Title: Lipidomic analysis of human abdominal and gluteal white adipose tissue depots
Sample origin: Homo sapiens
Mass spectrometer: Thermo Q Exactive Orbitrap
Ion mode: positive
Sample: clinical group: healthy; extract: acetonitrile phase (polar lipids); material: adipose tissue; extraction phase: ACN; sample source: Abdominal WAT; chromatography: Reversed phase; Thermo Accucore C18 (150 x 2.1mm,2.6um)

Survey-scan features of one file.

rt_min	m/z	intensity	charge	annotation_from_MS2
4.42	586.5056	7.5e5	-	C34H68NO6+
4.42	579.4281	7.2e5	2
4.46	406.2809	3.6e6	-	C20H40NO7+
4.46	342.3010	1.4e6	-	C20H40NO3+
4.51	415.3177	2.6e6	1	C22H43N2O5+
4.51	437.2998	1.6e6	-
4.51	557.4149	7.7e5	2
4.55	314.3060	7.4e5	-
4.55	535.4019	6.8e5	2
4.60	524.3727	5.1e6	1	LPC 18:0, C26H54NO7P [M+H]+
4.60	395.3277	3.1e6	1	C23H43N2O3+
4.60	440.3859	1.0e6	-
4.69	692.3104	2.0e6	-
4.77	479.3106	2.1e6	-
4.86	717.4600	1.0e6	-
4.86	738.3893	1.0e6	-
4.86	449.3041	7.4e5	1
4.95	362.2984	5.2e6	2
4.95	902.3963	2.7e6	1
4.95	723.5896	2.3e6	1
4.95	885.3688	1.2e6	-
4.95	342.3009	1.1e6	-	C20H40NO3+
5.00	802.5229	1.5e6	-
5.00	807.4782	1.4e6	-
5.04	340.2852	5.0e6	2
5.04	679.5634	1.4e6	1
5.04	340.3944	6.6e5	1
5.17	453.3696	8.9e5	1	C26H49N2O4+
5.17	725.5221	8.0e5	2
5.17	572.5260	7.5e5	-
5.22	409.3433	1.1e8	1	C24H45N2O3+
5.22	431.3252	4.0e7	1
5.22	454.4011	3.0e7	1	C26H52N3O3+
5.22	447.2992	5.3e6	1
5.22	692.3099	2.4e6	1
5.22	440.3855	1.6e6	-	C25H50N3O3+
5.22	821.6027	1.2e6	1
5.22	703.5091	1.1e6	2
5.22	697.2655	8.0e5	-
5.26	468.4421	7.7e6	1
5.26	681.4958	1.4e6	2
5.31	659.4828	1.6e6	2
5.31	628.1961	1.6e6	1
5.35	637.4695	2.1e6	2
5.35	584.5260	9.8e5	1
5.40	615.4564	2.3e6	2
5.40	369.3483	1.1e6	-	C22H45N2O2+
5.40	520.3627	6.6e5	-
5.44	918.6219	5.4e7	1
5.44	923.5768	2.4e7	1
5.44	939.5503	1.1e7	1
5.44	946.6523	1.0e7	1
5.44	284.2953	1.8e6	1
5.44	677.3442	1.3e6	-
5.44	932.6368	1.2e6	1
5.48	593.4434	2.1e6	2
5.48	550.3725	1.5e6	-
5.48	598.5054	7.9e5	1	C35H68NO6+
5.48	528.3905	7.8e5	-
5.48	545.4172	7.1e5	-
5.53	328.3214	2.1e7	1
5.53	350.3035	2.1e6	-
5.53	571.4303	2.0e6	2
5.53	463.3193	1.0e6	-
5.57	429.2411	4.0e6	1
5.62	413.2670	2.0e7	1
5.62	436.3431	1.4e7	1	C26H46NO4+
5.62	540.4274	2.1e6	1	C31H58NO6+
5.62	549.4173	1.8e6	2
5.62	422.3273	7.0e5	-	C25H44NO4+
5.66	391.2851	2.7e7	1
5.66	527.4043	1.6e6	2
5.66	279.1597	1.3e6	1	C16H23O4+
5.71	465.3312	5.4e6	-
5.71	361.2227	5.2e6	1	Tributyl citrate, C18H32O7 [M+H]+
5.71	443.3491	4.6e6	-	C24H47N2O5+
5.71	746.4603	3.0e6	1
5.71	378.2495	1.4e6	1
5.71	476.3302	1.3e6	1
5.71	505.3909	1.2e6	2
5.71	790.5606	9.9e5	1	C42H80NO10P [M+H]+
5.71	459.3033	8.8e5	1
5.71	788.5453	6.7e5	1
5.75	554.4793	5.3e6	1	C33H64NO5+
5.75	510.4531	5.0e6	1
5.75	751.4155	1.6e6	1
5.75	370.3325	1.0e6	-	C22H44NO3+
5.79	371.3164	1.0e7	1	Di(2-ethylhexyl) adipate, C22H42O4 [M+H]+
5.79	393.2986	7.4e6	1
5.79	416.3743	4.9e6	1
5.79	388.3431	1.5e6	1	C22H42O4 [M+NH4]+
5.79	483.3781	8.3e5	2
5.79	409.2724	6.6e5	-
5.84	504.3616	9.9e5	1
5.84	499.2972	7.9e5	-
5.88	451.3193	2.6e7	1
5.88	473.3013	1.3e7	1
5.88	496.3772	9.7e6	1
5.88	489.2753	1.0e6	-
5.88	482.3613	7.8e5	-
5.93	507.3418	1.4e6	-
5.93	502.3870	9.3e5	-
6.01	419.3326	6.6e5	2
6.10	934.6428	1.9e6	1
6.10	955.5713	7.6e5	-
6.19	368.4258	4.4e6	1
6.19	370.3324	7.3e5	-	C22H44NO3+
6.24	702.2153	1.2e6	1
6.32	354.3010	2.5e6	2
6.32	376.3145	2.1e6	2
6.32	751.6211	9.1e5	1
6.32	707.5949	6.7e5	1
6.37	441.2986	2.0e6	1
6.41	464.3748	1.0e6	1
6.46	437.3746	1.1e6	-
6.50	713.4621	2.6e6	-
6.50	419.3166	1.9e6	1
6.50	718.4177	1.7e6	1
6.50	734.3918	9.1e5	1
6.55	259.1697	1.7e6	1
6.55	712.4539	8.5e5	-
6.59	503.3298	1.7e6	-
6.59	414.3587	1.6e6	-	C24H48NO4+
6.59	548.3897	8.9e5	-
6.72	923.5776	1.1e6	1
6.72	918.6223	1.0e6	1
6.77	518.3466	2.6e6	1
6.77	513.3912	1.0e6	1
6.77	919.5469	6.8e5	1
6.77	897.5644	6.6e5	1
6.81	312.3267	1.0e6	1
6.90	360.3244	8.5e5	-
6.90	455.3143	8.2e5	1
6.90	433.3324	7.3e5	1
6.94	338.3423	5.5e6	1	C22H44NO+
6.99	493.3513	2.5e6	1
6.99	516.4273	2.0e6	1	C29H54O6 [M+NH4]+
7.04	488.3959	3.4e6	1
7.12	552.1983	1.2e6	1
7.17	776.2342	1.0e6	1
7.22	697.4779	2.8e6	1
7.22	692.5226	2.0e6	1
7.22	713.4517	1.3e6	-
7.22	568.4588	1.2e6	1	C33H62NO6+
7.22	253.1805	8.4e5	-
7.22	720.5538	6.9e5	-
7.35	492.4061	1.9e6	1
7.44	469.3301	4.6e6	1
7.44	447.3479	3.6e6	1
7.44	485.3041	9.6e5	1
7.62	469.3661	1.4e6	1
7.62	429.3739	8.9e5	1	C29H49O2+
8.07	540.4276	7.1e5	1
8.16	516.4272	6.6e6	1	C29H54O6 [M+NH4]+
8.16	521.3825	5.4e6	1	C29H54O6 [M+Na]+
8.16	544.4584	2.9e6	1	C31H58O6 [M+NH4]+
8.16	902.5772	2.4e6	1	PI 38:5, C47H81O13P [M+NH4]+
8.16	876.5614	1.9e6	1
8.16	537.3565	1.6e6	1
8.16	850.2528	8.1e5	1
8.25	429.3737	1.3e6	1	C29H49O2+
8.29	626.2169	1.6e6	1
8.38	830.5709	7.3e5	1
8.42	675.5449	9.1e6	1	SM 32:1;O2, C37H75N2O6P [M+H]+
8.47	704.5237	1.0e6	1	PC 30:1, C38H74NO8P [M+H]+
8.47	754.5394	8.6e5	1
8.51	701.5605	1.3e7	1	SM 34:2;O2, C39H77N2O6P [M+H]+
8.51	553.3912	1.9e6	1
8.51	531.4090	1.5e6	1
8.51	760.5134	1.3e6	1	PS 34:2, C40H74NO10P [M+H]+
8.51	725.5085	9.9e5	1
8.51	723.5421	8.4e5	1	C39H77N2NaO6P+
8.51	720.5531	7.6e5	1
8.56	955.7587	2.1e6	1
8.56	950.8036	1.9e6	1
8.56	933.7767	8.8e5	1
8.69	730.5395	3.9e6	1	C40H77NO8P+
8.73	806.5707	2.8e6	1	PC 38:6, C46H80NO8P [M+H]+
8.87	759.5895	2.3e6	1
8.87	570.5484	9.6e5	1
8.96	780.5553	5.6e6	1	PC 36:5, C44H78NO8P [M+H]+
9.13	689.5604	6.8e6	1
9.13	768.5552	8.2e5	1
9.13	718.5394	8.0e5	1
9.18	756.5550	9.1e6	1	PC 34:3, C42H78NO8P [M+H]+
9.27	836.5448	1.7e6	1
9.36	744.5548	4.5e6	1	C41H78NO8P [M+H]+
9.36	832.5860	2.0e6	1	PC 40:7, C48H82NO8P [M+H]+
9.36	778.5368	7.0e5	1	C42H78NO8P [M+Na]+
9.40	904.5921	1.7e7	1
9.40	544.4582	1.1e7	1	C31H58O6 [M+NH4]+
9.40	909.5471	4.4e6	1
9.40	627.5356	3.4e6	1
9.40	887.5656	2.9e6	1
9.40	931.5291	1.8e6	1
9.45	806.5704	1.5e7	1	PC 38:6, C46H80NO8P [M+H]+
9.45	549.4135	8.3e6	1	C31H58O6 [M+Na]+
9.45	572.4893	4.2e6	1	TG 30:0, C33H62O6 [M+NH4]+
9.45	565.3874	2.5e6	1
9.45	828.5521	1.3e6	1
